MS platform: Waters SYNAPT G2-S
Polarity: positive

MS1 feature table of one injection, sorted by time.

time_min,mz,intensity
5.52,137.958,3.4e2
5.52,89.933,2.3e2
5.52,192.946,1.5e2
5.52,222.958,1.2e2
5.52,118.080,2.8e2
5.52,190.930,2.8e2
5.52,90.970,2.2e2
5.52,136.105,2.1e2
5.52,429.246,1.8e2
5.52,144.075,4.1e2
5.52,112.960,1.8e2
5.52,184.988,1.2e2
5.53,116.968,5.0e2
5.53,187.090,3.0e2
5.53,199.091,2.5e2
5.54,199.177,3.6e2
5.54,174.124,2.5e2
5.55,133.080,3.3e2
5.55,142.961,3.2e2
5.56,321.154,3.2e2
5.56,109.963,1.8e2
5.56,197.123,1.6e2
5.57,122.053,2.7e2
5.57,166.953,2.3e2
5.57,140.990,2.1e2
5.58,130.059,2.7e2
5.58,208.939,2.3e2
5.58,177.943,2.2e2
5.58,124.949,2.0e2
5.58,152.975,2.0e2
5.58,280.872,1.7e2
5.59,195.906,3.0e2
5.59,268.910,2.2e2
5.59,140.955,2.0e2
5.59,192.156,3.5e2
5.59,246.863,3.3e2
5.59,233.077,2.9e2
5.59,209.977,1.8e2
5.59,192.143,1.0e2
5.60,161.091,3.5e2
5.60,215.121,2.8e2
5.60,201.107,1.5e2
5.61,179.102,3.3e2
5.61,105.030,1.9e2
5.61,140.063,1.8e2
5.62,173.043,4.2e2
5.62,195.910,3.9e2
5.62,225.107,3.3e2
5.62,141.929,2.0e2
5.62,133.059,1.2e2
5.63,183.109,3.3e2
5.63,239.146,2.7e2
5.63,243.082,2.0e2
5.63,82.008,1.8e2
5.64,179.056,2.3e2
5.64,112.960,2.3e2
5.64,138.966,2.3e2
5.64,98.979,2.2e2
5.64,227.088,1.4e2
5.65,114.956,1.6e2
5.65,140.985,1.3e2
5.65,77.031,8.4e1
5.66,143.953,3.6e2
5.66,191.140,3.4e2
5.66,89.064,1.8e2
5.66,280.095,4.7e2
5.66,124.080,1.6e2
5.66,152.974,1.3e2
5.70,174.122,2.7e2
5.70,100.926,2.1e2
5.70,179.101,2.0e2
5.70,117.929,1.1e2
5.70,284.237,4.7e2
5.70,191.937,4.2e2
5.70,140.956,3.3e2
5.70,110.001,3.0e2
5.70,184.881,2.7e2
5.70,151.916,2.6e2
5.70,190.928,2.4e2
5.70,141.930,1.4e2
5.70,98.963,1.4e2
5.71,229.141,3.2e2
5.71,184.989,2.5e2
5.71,246.860,2.0e2
5.71,97.985,2.7e2
5.72,140.991,3.4e2
5.72,235.168,3.2e2
5.72,172.972,2.7e2
5.72,183.093,2.5e2
5.72,222.954,1.9e2
5.73,245.097,3.4e2
5.73,136.107,3.3e2
5.73,229.102,2.2e2
5.74,109.963,1.9e2
5.74,198.936,1.8e2
5.74,112.963,1.5e2
5.75,145.030,3.7e2
5.75,195.118,2.9e2
5.75,218.866,1.8e2
5.75,200.141,4.2e2
5.75,284.237,4.2e2
5.75,142.960,3.7e2
5.75,183.109,2.6e2
5.75,218.926,2.2e2
5.75,236.934,1.2e2
5.76,211.091,4.7e2
5.76,137.958,4.7e2
5.76,133.059,2.2e2
5.76,82.006,1.7e2
5.76,210.107,1.3e2
5.77,103.949,4.7e2
5.77,138.958,2.4e2
5.77,122.091,2.1e2
5.77,99.506,1.4e2
5.78,112.949,3.1e2
5.78,142.956,2.6e2
5.78,126.981,2.3e2
5.78,207.982,2.2e2
5.78,173.042,1.9e2
5.78,429.249,1.8e2
5.79,225.106,5.1e2
5.79,192.936,3.8e2
5.79,275.051,3.6e2
5.79,159.096,2.7e2
5.79,227.123,1.6e2
5.79,137.035,1.6e2
5.80,191.139,5.3e2
5.80,95.966,2.5e2
5.80,151.917,1.9e2
5.81,161.007,5.4e2
5.81,192.946,1.1e2
5.82,275.047,4.1e2
5.82,122.054,2.1e2
5.82,184.882,1.4e2
5.82,156.036,7.0e2
5.82,209.075,2.3e2
5.82,218.106,2.2e2
5.83,261.132,4.2e2
5.83,179.060,3.9e2
5.83,161.091,3.4e2
5.83,201.106,3.4e2
5.83,139.957,2.9e2
5.84,195.907,2.6e2
5.84,190.929,2.5e2
5.84,130.060,1.9e2
5.84,272.880,1.5e2
5.84,166.953,3.8e2
5.84,140.996,3.7e2
5.84,170.092,2.8e2
5.84,138.984,2.0e2
5.84,154.974,1.6e2
5.84,284.294,1.3e2
5.85,245.098,4.0e2
5.85,176.980,2.4e2
5.86,141.978,5.8e2
5.86,328.234,2.8e2
5.86,177.954,1.4e2
5.86,149.018,3.4e2
5.86,133.081,3.4e2
5.86,89.053,2.4e2
5.86,144.976,2.1e2
5.86,172.972,1.7e2
5.87,114.085,7.0e2
5.87,215.085,3.8e2
5.87,321.132,3.4e2
5.87,115.957,2.6e2
5.87,138.965,2.1e2
5.87,268.907,1.9e2
5.88,220.933,4.4e2
5.88,130.003,2.8e2
5.88,179.985,1.4e2
5.91,177.107,3.6e2
5.91,201.110,2.7e2
5.91,124.950,2.2e2
5.91,114.964,1.9e2
5.92,184.987,2.9e2
5.93,200.143,3.0e2
5.93,174.122,2.6e2
5.94,126.981,3.1e2
5.94,172.128,2.7e2
5.94,133.920,2.0e2
5.94,112.948,1.5e2
5.94,379.203,1.2e2
5.95,170.973,4.4e2
5.95,261.128,3.4e2
5.95,111.962,3.0e2
5.95,105.027,2.2e2
5.95,191.938,4.7e2
5.95,112.961,2.4e2
5.95,96.931,1.3e2
5.96,209.977,2.8e2
5.96,261.133,2.6e2
5.96,201.106,2.6e2
5.96,195.998,1.8e2
5.96,284.234,1.6e2
5.96,131.924,4.2e2
5.96,280.870,1.3e2
5.97,130.961,3.9e2
5.97,145.030,3.4e2
5.97,154.977,2.3e2
